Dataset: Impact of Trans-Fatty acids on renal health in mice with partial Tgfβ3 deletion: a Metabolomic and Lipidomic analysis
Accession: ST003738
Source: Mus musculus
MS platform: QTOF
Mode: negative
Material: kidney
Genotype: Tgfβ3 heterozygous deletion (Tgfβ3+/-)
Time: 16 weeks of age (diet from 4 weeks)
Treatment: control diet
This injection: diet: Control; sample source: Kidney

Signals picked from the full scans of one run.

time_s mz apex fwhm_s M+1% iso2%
295 462.148 1.3e3 11 - -
295 382.180 1.2e3 10 - -
295 448.169 1.1e3 11 - -
295 489.249 1.1e3 15 - -
296 507.221 1.3e3 12 - -
296 468.182 1.3e3 11 - -
296 410.176 1.2e3 11 - -
296 381.174 1.0e3 10 - -
296 383.188 9.5e2 15 - -
297 546.214 9.4e2 13 - -
298 580.226 1.4e3 9 45 -
299 492.195 3.0e3 9 49 47
299 473.275 2.9e3 10 33 -
299 561.301 1.5e3 11 36 -
299 482.165 1.5e3 12 - -
300 570.205 1.4e3 10 - -
300 535.302 1.4e3 8 - -
302 477.304 1.8e3 11 33 -
302 447.272 1.4e3 11 - -
306 656.393 2.9e3 14 41 -
306 441.204 9.5e2 10 - -
307 256.934 1.2e3 48 - -
307 281.968 1.1e3 50 - -
309 646.408 9.5e2 11 - -
312 331.265 2.1e3 10 - -
312 196.970 1.5e3 109 - -
313 376.950 9.8e2 98 - -
318 403.049 1.7e3 62 36 -
318 786.491 1.1e3 73 - -
324 180.900 1.3e3 43 - -
327 352.858 1.5e3 46 - -
328 256.954 1.9e3 162 - -
329 210.950 2.5e3 342 - -
329 198.966 2.0e3 369 - -
329 244.972 1.6e3 263 - -
330 224.965 3.8e3 328 - -
333 241.058 1.0e3 99 - -
334 601.279 1.0e3 10 - -
335 550.282 1.9e3 12 36 -
336 180.919 1.2e3 14 - -
336 670.409 9.5e2 42 - -
340 874.540 1.4e3 74 - -
342 872.528 2.0e3 43 45 -
345 465.921 9.6e2 45 - -
346 866.575 1.4e3 54 - -
349 784.476 1.2e3 33 - -
351 430.006 1.7e3 107 - -
351 828.503 1.3e3 76 - -
351 180.916 1.1e3 14 - -
352 681.059 1.7e3 394 - -
352 180.899 1.5e3 33 - -
352 830.517 1.5e3 73 - -
352 176.952 1.0e3 8 - -
353 206.988 3.6e3 8 - -
354 596.394 2.4e3 26 46 -
356 180.917 1.4e3 99 - -
356 433.966 1.1e3 244 - -
357 226.998 2.9e3 111 - -
359 180.988 4.2e3 36 - -
359 551.359 2.1e3 12 46 -
359 256.012 1.2e3 40 - -
359 176.979 1.0e3 103 - -
361 168.990 9.4e2 343 - -
362 467.318 1.3e3 13 - -
363 860.531 9.6e2 30 - -
364 429.048 2.3e3 110 - -
367 684.424 1.0e3 15 69 -
368 270.971 3.2e3 300 - -
368 522.993 9.8e2 106 - -
369 810.494 1.5e3 50 - -
370 842.517 1.5e3 75 - -
370 194.923 9.9e2 74 - -
375 479.320 4.0e3 12 41 15
375 488.244 1.1e3 10 - -
376 413.222 2.3e3 13 25 -
376 412.192 2.0e3 10 - -
376 419.166 1.7e3 11 - -
376 898.543 1.4e3 118 - -
376 446.196 1.2e3 9 - -
376 391.244 1.0e3 8 - -
377 474.193 4.3e3 11 29 -
377 429.195 3.5e3 12 28 26
377 431.260 2.5e3 10 - -
377 351.252 2.3e3 14 27 -
377 464.165 1.8e3 12 - -
377 470.198 1.5e3 9 36 -
377 509.237 1.4e3 10 - -
377 483.237 1.1e3 13 - -
377 146.957 1.1e3 9 - -
377 538.191 9.9e2 14 - -
378 417.243 3.5e3 13 21 -
378 393.240 2.0e3 9 - -
378 622.248 1.9e3 13 43 -
378 450.184 1.6e3 10 - -
378 497.181 1.1e3 13 - -
378 454.135 1.0e3 10 - -
378 383.190 1.0e3 13 - -
378 385.202 9.8e2 13 - -
380 381.233 1.1e3 259 - -
387 401.975 9.4e2 103 - -
388 730.465 1.0e3 15 - -
389 241.059 1.0e3 79 - -
390 235.926 2.3e3 179 - -
390 818.515 1.4e3 39 - -
391 248.964 1.3e3 96 - -
391 226.967 9.6e2 116 - -
398 931.519 1.4e3 31 - -
401 262.859 9.8e2 67 - -
402 229.011 9.5e2 22 - -
404 294.994 4.2e3 329 - -
404 914.574 1.3e3 77 67 -
404 933.533 1.1e3 45 - -
404 768.482 9.7e2 74 48 -
406 309.280 1.1e3 11 - -
407 420.841 1.0e3 9 - -
409 248.080 9.9e2 92 - -
410 104.929 9.8e2 29 - -
411 166.866 1.5e3 49 - -
411 784.479 1.1e3 27 47 -
411 114.949 9.8e2 43 - -
412 682.058 1.4e3 225 - -
414 184.877 1.0e3 74 - -
415 180.988 4.2e3 43 - -
415 493.337 1.0e3 14 - -
416 236.951 1.1e3 131 - -
422 577.085 1.4e3 419 - -
422 195.913 9.6e2 145 - -
423 281.967 1.1e3 20 - -
424 872.528 1.4e3 22 51 -
426 835.551 1.5e3 30 - -
427 832.534 3.1e3 40 59 -
429 102.934 1.5e3 114 - -
431 834.547 2.9e3 34 - -
431 357.027 1.7e3 183 - -
431 327.034 1.1e3 150 - -
431 430.048 1.0e3 230 - -
431 844.527 9.4e2 124 - -
433 608.039 1.2e3 330 - -
435 252.997 3.7e3 185 - -
439 180.988 4.0e3 139 - -
440 289.908 1.0e3 30 - -
441 340.985 1.1e3 146 - -
441 949.565 9.5e2 35 - -
442 181.926 1.8e3 184 - -
444 815.526 1.2e3 62 - -
448 814.522 2.8e3 58 - -
449 812.508 4.1e3 31 50 -
449 651.104 1.5e3 388 - -
449 621.437 1.4e3 12 - -
450 235.926 2.0e3 25 - -
450 94.918 9.9e2 266 - -
453 712.456 9.7e2 17 - -
453 810.512 9.5e2 29 65 -
455 877.509 1.1e3 17 50 -
457 180.917 1.3e3 40 - -
460 900.567 1.9e3 52 57 55
460 896.529 1.3e3 30 - -
461 699.123 1.1e3 206 - -
461 221.975 9.7e2 18 - -
461 856.514 9.6e2 13 - -
462 856.528 9.6e2 15 - -
464 756.482 2.4e3 15 - -
464 856.498 9.9e2 20 - -
465 736.518 1.8e3 14 - -
466 329.958 1.2e3 179 - -
467 757.485 1.0e3 20 - -
468 521.992 2.0e3 181 - -
468 737.521 1.0e3 16 43 -
469 770.497 2.3e3 21 48 -
471 754.077 3.1e3 198 - -
471 356.030 2.6e3 184 - -
472 714.471 1.0e3 22 - -
474 352.859 1.7e3 153 - -
474 856.507 1.0e3 43 - -
475 859.548 1.2e3 55 - -
477 826.523 1.7e3 62 - -
478 129.880 9.4e2 414 - -
480 755.078 2.0e3 194 - -
480 802.519 1.9e3 46 - -
480 605.405 1.1e3 16 - -
480 236.951 1.0e3 87 - -
480 61.989 1.0e3 214 - -
480 331.027 9.7e2 280 - -
481 858.546 2.3e3 65 - -
482 375.951 3.7e3 180 - -
482 671.030 9.6e2 313 - -
483 449.972 1.7e3 180 - -
483 883.552 1.6e3 69 - -
483 803.521 9.8e2 50 77 -
485 794.497 1.4e3 84 - -
485 931.518 1.1e3 28 80 -
487 738.472 1.0e3 39 45 -
487 402.976 9.5e2 151 - -
488 882.549 2.6e3 84 - -
488 352.865 1.2e3 6 - -
490 381.987 2.1e3 297 - -
491 311.962 9.4e2 206 - -
492 295.992 1.4e3 182 - -
493 447.976 3.4e3 184 - -
493 835.556 1.5e3 13 76 -
494 254.937 3.5e3 180 - -
494 282.011 1.6e3 128 - -
494 726.120 1.1e3 192 - -
495 168.989 1.2e3 9 - -
495 296.991 1.1e3 105 - -
495 820.513 1.0e3 44 67 -
495 198.892 1.0e3 105 - -
496 225.005 1.2e3 357 - -
496 376.950 1.1e3 124 - -
497 237.020 1.1e3 41 - -
498 293.987 1.9e3 295 - -
498 890.571 1.0e3 52 - -
500 758.497 3.4e3 19 - -
500 947.982 9.8e2 17 86 -
501 191.953 2.2e3 462 - -
501 672.027 1.1e3 312 - -
503 830.554 2.4e3 61 52 -
503 744.047 1.8e3 171 63 78
503 759.501 1.6e3 16 42 -
504 828.538 1.6e3 61 - -
504 797.516 1.5e3 27 - -
505 185.884 1.3e3 75 - -
507 796.512 3.2e3 31 - -
507 725.122 1.9e3 190 - -
507 756.076 1.6e3 197 - -
508 740.487 1.1e3 34 44 -
512 874.544 9.4e2 48 - -
514 220.976 3.5e3 462 - -
514 846.548 1.1e3 31 43 -
514 859.502 9.6e2 27 - -
515 958.498 1.1e3 15 - -
516 459.005 2.5e3 180 - -
516 596.011 1.7e3 183 - -
516 146.958 1.4e3 6 - -
516 201.896 1.1e3 145 - -
518 598.008 1.0e3 258 - -
519 460.003 1.7e3 296 - -
519 884.562 1.6e3 119 - -
520 533.023 1.9e3 270 - -
522 151.895 1.1e3 112 - -
523 385.982 3.3e3 295 - -
524 264.966 3.7e3 296 - -
524 256.934 1.5e3 184 - -
526 444.021 9.9e2 258 - -
527 448.976 1.4e3 176 - -
529 265.972 1.8e3 299 - -
530 812.510 2.9e3 16 53 -
530 774.524 1.0e3 26 - -
531 330.953 1.7e3 151 - -
531 917.539 1.6e3 20 65 -
532 289.907 9.8e2 30 - -
532 68.996 9.5e2 116 - -
533 370.003 2.1e3 183 - -
533 772.512 1.6e3 28 44 -
534 886.577 1.3e3 49 - -
534 712.456 1.0e3 21 55 -
534 221.970 1.0e3 7 - -
536 219.968 1.6e3 187 - -
536 301.932 1.4e3 158 - -
538 817.542 1.4e3 44 - -
538 861.566 1.1e3 36 - -
539 956.982 2.3e3 18 92 -
539 798.527 2.1e3 30 - -
540 328.956 3.6e3 182 - -
541 802.512 1.5e3 35 - -
541 193.030 1.0e3 102 - -
541 776.487 9.6e2 20 60 -
542 532.022 4.2e3 326 - -
542 299.936 3.0e3 180 - -
542 236.951 1.1e3 9 - -
542 799.531 1.1e3 27 - -
543 752.487 1.6e3 18 53 -
543 225.917 1.2e3 187 - -
544 607.041 1.7e3 437 - -
546 816.538 2.8e3 44 - -
546 860.562 2.0e3 36 - -
547 503.067 1.6e3 295 - -
547 862.578 1.5e3 30 - -
547 255.942 1.1e3 178 - -
549 310.965 1.7e3 186 - -
551 363.928 1.1e3 78 - -
552 374.955 2.3e3 178 - -
552 376.950 1.2e3 52 - -
553 818.549 2.6e3 28 49 -
554 670.029 1.5e3 265 - -
554 523.990 1.2e3 177 - -
555 327.958 9.8e2 23 - -
556 864.539 1.6e3 21 - -
557 754.502 2.0e3 80 - -
557 522.993 1.2e3 77 - -
557 146.962 1.2e3 6 - -
558 818.067 1.1e3 36 70 -
558 283.008 9.4e2 149 - -
559 948.990 2.6e3 7 107 -
559 840.538 1.3e3 18 - -
559 186.934 1.1e3 335 - -
559 971.993 1.1e3 4 126 -
563 217.861 1.4e3 53 - -
563 174.878 1.1e3 53 - -
564 90.998 2.2e3 47 - -
564 420.843 1.5e3 57 - -
564 165.939 1.4e3 71 - -
564 97.932 1.0e3 76 - -
565 352.857 2.8e3 34 - -
565 136.910 2.4e3 31 - -
565 160.990 2.3e3 23 - -
565 249.978 2.1e3 20 - -
565 266.151 1.6e3 23 - -
565 218.869 1.6e3 21 - -
565 126.936 1.5e3 25 - -
565 635.411 1.5e3 15 52 -
565 209.928 1.1e3 141 - -
565 393.172 1.1e3 69 - -
566 135.902 4.1e3 16 - -
566 158.979 4.0e3 279 - -
566 552.267 3.7e3 13 47 39
566 92.921 3.7e3 21 - -
566 531.238 3.5e3 11 32 44
566 304.914 3.2e3 364 - -
566 235.926 3.0e3 207 - -
566 114.989 2.9e3 310 - -
566 529.238 2.9e3 9 - -
566 473.285 2.7e3 17 41 -
566 242.944 2.7e3 279 - -
566 528.238 2.4e3 11 - -
566 861.672 1.9e3 10 56 -
566 307.856 1.9e3 478 - -
566 128.878 1.8e3 450 - -
566 204.981 1.8e3 37 - -
566 525.239 1.7e3 12 45 69
566 916.620 1.6e3 11 56 35
566 239.905 1.6e3 82 - -
566 327.185 1.3e3 224 - -
566 176.951 1.3e3 25 - -
566 122.931 1.2e3 26 - -
566 381.232 1.2e3 18 - -
566 974.931 1.1e3 44 - -
566 544.237 9.7e2 11 - -
566 631.256 9.6e2 15 - -
567 495.324 4.0e3 11 36 -
567 353.201 3.2e3 16 19 -
567 564.251 2.9e3 11 39 -
567 132.960 2.7e3 23 - -
567 58.959 2.5e3 62 - -
567 611.320 2.4e3 12 44 -
567 105.014 2.2e3 19 - -
567 338.874 2.2e3 20 - -
567 94.918 2.0e3 11 - -
567 530.241 1.9e3 11 - -
567 337.205 1.8e3 22 - -
567 163.924 1.8e3 73 - -
567 562.297 1.7e3 13 37 -
567 310.931 1.7e3 185 - -
567 262.859 1.5e3 35 - -
567 597.305 1.5e3 10 43 -
567 896.566 1.4e3 9 68 85
567 563.333 1.2e3 11 45 43
567 915.599 1.2e3 14 - -
567 156.997 1.1e3 17 - -
567 507.344 9.9e2 13 - -
567 888.937 9.5e2 39 - -
568 486.277 3.7e3 11 29 -
568 221.948 2.5e3 199 - -
568 90.905 2.0e3 13 - -
568 397.227 1.9e3 15 - -
568 426.968 1.8e3 27 - -
568 906.595 1.6e3 12 67 56
568 159.982 1.4e3 26 - -
568 288.936 1.4e3 247 - -
568 173.871 1.4e3 350 - -
569 88.970 2.5e3 20 - -
569 117.000 2.1e3 20 - -
569 253.920 1.9e3 379 - -
569 299.027 1.7e3 35 - -
569 137.899 1.3e3 20 - -
569 542.239 1.0e3 16 - -
569 150.963 1.0e3 41 - -
569 294.182 9.5e2 57 - -
570 560.215 3.6e3 16 35 -
570 126.881 2.5e3 568 - -
570 554.223 2.1e3 16 - -
570 61.989 1.2e3 32 - -
570 648.184 9.6e2 15 - -
572 320.887 1.6e3 215 - -
572 57.951 1.0e3 29 - -
573 546.189 2.3e3 18 - -
573 373.046 1.0e3 73 - -
574 548.187 2.1e3 22 34 35
574 792.492 2.0e3 19 53 -
574 740.486 1.8e3 18 - -
575 180.900 1.5e3 172 - -
577 128.933 1.0e3 142 - -
580 180.987 3.3e3 15 - -
581 920.595 3.3e3 19 51 20
584 755.078 1.9e3 162 - -
588 874.585 1.3e3 22 - -
588 225.006 1.2e3 32 - -
588 236.950 1.1e3 121 - -
590 804.518 1.4e3 52 - -
591 756.076 1.4e3 250 - -
